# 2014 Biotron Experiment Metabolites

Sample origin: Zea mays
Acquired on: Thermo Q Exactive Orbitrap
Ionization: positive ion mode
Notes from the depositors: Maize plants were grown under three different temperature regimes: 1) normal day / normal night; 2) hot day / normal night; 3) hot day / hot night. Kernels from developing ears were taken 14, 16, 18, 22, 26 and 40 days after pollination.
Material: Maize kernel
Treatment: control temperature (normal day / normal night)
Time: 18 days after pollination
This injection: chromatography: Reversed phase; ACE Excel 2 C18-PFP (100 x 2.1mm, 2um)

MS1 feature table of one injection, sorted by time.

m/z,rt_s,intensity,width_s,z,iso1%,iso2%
83.0416,799,1.1e5,3,-,-,-
287.6334,801,1.8e5,5,2,30,-
279.6474,801,1.2e6,6,2,30,-
610.3089,802,1.3e5,5,-,-,-
90.5073,802,8.5e4,8,-,-,-
294.2429,802,1.7e5,6,1,22,-
454.2928,803,2.3e5,4,1,29,-
315.2531,803,1.1e5,5,-,-,-
176.1395,803,9.2e4,83,-,-,-
83.0529,803,1.4e5,4,-,-,-
94.5460,804,9.4e4,4,-,-,-
214.2168,805,3.9e5,23,-,-,-
297.2423,805,1.3e5,7,1,23,-
81.5212,805,1.1e6,6,-,-,-
269.2114,807,2.7e5,5,-,-,-
89.5072,807,2.6e5,3,-,-,-
156.0423,807,1.2e5,73,-,-,-
141.0717,808,8.9e4,74,-,-,-
81.5211,809,1.1e6,1,-,-,-
313.2740,809,2.0e5,10,1,25,-
83.0808,810,1.2e5,2,-,-,-
110.5223,810,3.1e5,14,-,-,-
412.7770,811,2.4e5,76,-,-,-
467.3164,811,1.2e5,50,1,32,-
90.5073,811,8.6e4,4,-,-,-
83.0818,811,8.5e4,4,-,-,-
167.0706,811,3.5e5,5,1,9,-
231.2111,811,9.9e4,17,1,21,-
94.5464,812,9.2e4,14,-,-,-
476.2755,814,2.9e5,4,1,29,-
267.1369,814,1.1e5,4,2,31,-
287.6501,814,1.0e5,4,2,30,-
99.5318,815,2.7e5,26,-,-,-
81.5211,816,9.5e5,2,-,-,-
89.5073,816,2.9e5,10,-,-,-
215.1641,816,1.4e5,4,-,-,-
127.1121,816,1.1e5,6,-,-,-
90.5073,817,8.5e4,4,-,-,-
81.5211,817,8.5e5,1,-,-,-
83.0409,818,1.4e5,2,-,-,-
485.2872,818,2.1e5,6,1,31,-
507.2704,818,1.5e5,6,1,24,-
155.1068,818,8.7e4,6,-,-,-
413.2788,818,1.2e5,73,-,-,-
467.2781,818,1.2e5,6,1,30,-
394.3292,818,1.1e5,4,1,23,-
372.3474,818,8.3e4,4,-,-,-
81.5211,819,8.6e5,1,-,-,-
311.2215,819,1.0e5,12,1,25,-
279.1591,819,2.8e5,5,1,19,-
335.2194,819,2.3e5,7,1,22,-
149.0235,819,1.6e5,5,-,-,-
167.0342,819,1.4e5,5,-,-,-
249.1849,819,1.2e5,5,-,-,-
83.0809,820,1.2e5,1,-,-,-
539.3191,820,1.4e5,5,1,32,-
110.5223,821,3.3e5,15,-,-,-
333.2040,821,9.1e4,10,-,-,-
149.0601,821,2.2e5,5,1,11,-
355.2839,821,1.4e5,5,1,29,-
90.5073,821,8.6e4,4,-,-,-
337.1048,821,6.8e5,4,1,20,-
313.2357,822,3.0e5,5,-,-,-
307.2241,822,1.1e5,5,-,-,-
291.2532,822,1.0e5,4,-,-,-
308.2794,823,1.2e5,5,1,22,-
279.2320,823,1.1e5,7,1,20,-
435.2517,823,9.0e4,13,-,-,-
90.5266,823,6.9e5,14,-,-,-
292.2246,823,9.7e4,4,-,-,-
83.0808,824,1.3e5,2,-,-,-
90.5073,824,9.0e4,6,-,-,-
421.2332,824,1.3e6,4,1,19,3
444.3094,824,1.0e5,4,1,29,-
457.3040,825,3.7e5,4,1,22,-
499.3142,825,1.6e5,4,1,27,-
83.0416,825,1.2e5,4,-,-,-
132.0355,825,8.7e4,27,-,-,-
480.3087,826,1.0e5,5,1,26,-
269.2089,827,3.1e5,4,1,13,-
247.2266,827,2.5e5,4,1,16,-
170.0965,828,1.3e5,5,-,-,-
89.5073,828,3.0e5,10,-,-,-
90.5073,830,1.1e5,7,-,-,-
316.2845,830,1.1e5,4,1,23,-
288.1605,830,2.9e5,7,-,-,-
83.0814,830,1.5e5,3,-,-,-
586.3106,830,8.6e4,6,-,-,-
89.5072,831,2.9e5,2,-,-,-
288.6623,831,8.6e4,5,-,-,-
354.3111,831,4.9e5,5,1,20,-
334.2147,831,8.2e4,5,-,-,-
267.6468,831,8.1e4,6,2,27,-
271.2272,832,1.7e5,21,-,-,-
132.0355,832,8.9e4,7,-,-,-
539.3189,832,8.4e4,5,-,-,-
81.5211,833,5.9e5,6,-,-,-
83.0694,834,1.5e5,12,-,-,-
240.2320,834,2.0e5,32,-,-,-
335.2194,834,1.4e5,7,1,14,-
83.0813,834,1.3e5,4,-,-,-
279.1017,835,1.9e5,4,1,21,-
251.0705,835,8.1e4,4,-,-,-
83.0413,835,1.5e5,4,-,-,-
291.1931,835,8.7e4,4,-,-,-
204.1383,837,2.1e5,4,1,14,-
83.0529,837,1.3e5,6,-,-,-
81.5211,838,5.3e5,3,-,-,-
110.5223,838,3.9e5,13,-,-,-
89.5073,838,3.2e5,6,-,-,-
309.2540,838,8.0e4,5,-,-,-
89.5073,839,3.2e5,1,-,-,-
331.2356,839,8.8e4,5,-,-,-
83.0811,840,1.5e5,3,-,-,-
81.5211,841,4.6e5,2,-,-,-
319.2434,841,2.5e5,6,1,12,-
373.2710,841,8.8e4,22,-,-,-
445.2570,841,8.2e4,6,1,30,-
83.0409,842,1.4e5,3,-,-,-
132.0355,842,9.3e4,3,-,-,-
270.2428,842,8.3e4,4,-,-,-
522.3559,842,6.2e5,6,1,31,5
544.3376,842,1.1e5,6,1,30,-
235.1695,842,8.9e4,5,-,-,-
83.0809,843,1.4e5,2,-,-,-
81.5211,843,4.9e5,4,-,-,-
89.5072,844,3.7e5,5,-,-,-
209.1539,844,1.9e5,5,-,-,-
308.0892,844,1.7e5,7,-,-,-
255.2317,844,8.3e4,6,-,-,-
89.5072,846,3.7e5,3,-,-,-
272.2587,846,1.1e5,5,1,19,-
83.0695,846,1.2e5,3,-,-,-
83.0418,847,9.8e4,7,-,-,-
132.0355,847,8.4e4,3,-,-,-
83.0811,847,1.5e5,11,-,-,-
110.5222,849,4.8e5,10,-,-,-
445.3349,849,8.7e4,81,-,-,-
132.0354,849,8.4e4,2,-,-,-
89.5073,849,4.0e5,2,-,-,-
81.5211,850,4.1e5,2,-,-,-
269.2113,850,2.0e5,5,-,-,-
132.0352,850,9.0e4,1,-,-,-
90.5073,851,1.0e5,6,-,-,-
90.5266,853,3.4e5,22,-,-,-
110.5222,853,5.1e5,5,-,-,-
81.5211,853,4.1e5,4,-,-,-
83.0417,854,1.2e5,2,-,-,-
89.5073,854,4.0e5,4,-,-,-
634.4523,855,8.6e4,9,-,-,-
249.1849,855,1.3e5,5,1,21,-
89.5072,856,3.9e5,2,-,-,-
295.2267,856,3.2e5,30,1,21,-
363.2197,856,1.0e5,4,-,-,-
132.0355,857,1.0e5,9,-,-,-
81.5211,858,3.5e5,2,-,-,-
255.2317,858,1.2e5,4,-,-,-
590.4256,858,1.1e5,11,1,40,-
90.5073,858,1.0e5,3,-,-,-
294.2069,859,2.5e5,5,1,23,-
277.1799,859,3.3e5,5,1,20,-
221.1172,859,6.5e5,5,1,16,-
81.5211,859,3.0e5,6,-,-,-
203.1068,859,1.0e5,5,-,-,-
235.1694,860,1.1e6,5,1,15,-
110.5222,860,5.2e5,6,-,-,-
83.0694,861,1.9e5,15,-,-,-
312.2535,863,1.3e5,6,1,15,-
294.2428,863,1.3e5,25,-,-,-
89.5073,864,4.6e5,8,-,-,-
298.2740,864,1.9e5,6,1,22,-
320.2559,864,1.7e5,6,1,20,-
233.1903,864,1.8e5,5,1,23,-
280.2638,865,1.2e5,5,1,23,-
219.1747,865,1.2e6,5,-,-,-
84.0581,865,2.8e5,81,-,-,-
81.5211,865,2.7e5,3,-,-,-
218.1542,865,1.8e5,5,1,13,-
251.2006,865,8.7e4,6,-,-,-
195.1018,865,1.7e5,6,-,-,-
490.2873,866,1.8e5,29,2,67,-
90.5073,866,1.2e5,7,-,-,-
220.1776,866,1.8e5,5,-,-,-
83.0769,866,8.3e4,10,-,-,-
546.4001,867,1.4e5,10,1,31,-
658.5401,867,1.7e5,27,-,-,-
600.5069,867,1.6e5,28,-,-,-
83.0526,867,1.5e5,4,-,-,-
502.3749,867,1.1e5,12,1,38,-
507.3300,867,1.1e5,10,-,-,-
90.5073,867,1.0e5,2,-,-,-
337.2736,869,1.4e6,30,-,-,-
965.6088,869,3.9e5,30,-,-,-
81.5211,869,2.4e5,2,-,-,-
498.2730,869,2.3e5,28,-,-,-
177.1638,870,1.2e6,5,1,13,-
83.0693,870,1.9e5,14,-,-,-
110.5222,870,5.5e5,10,-,-,-
89.5072,870,4.4e5,3,-,-,-
81.5211,870,2.5e5,10,-,-,-
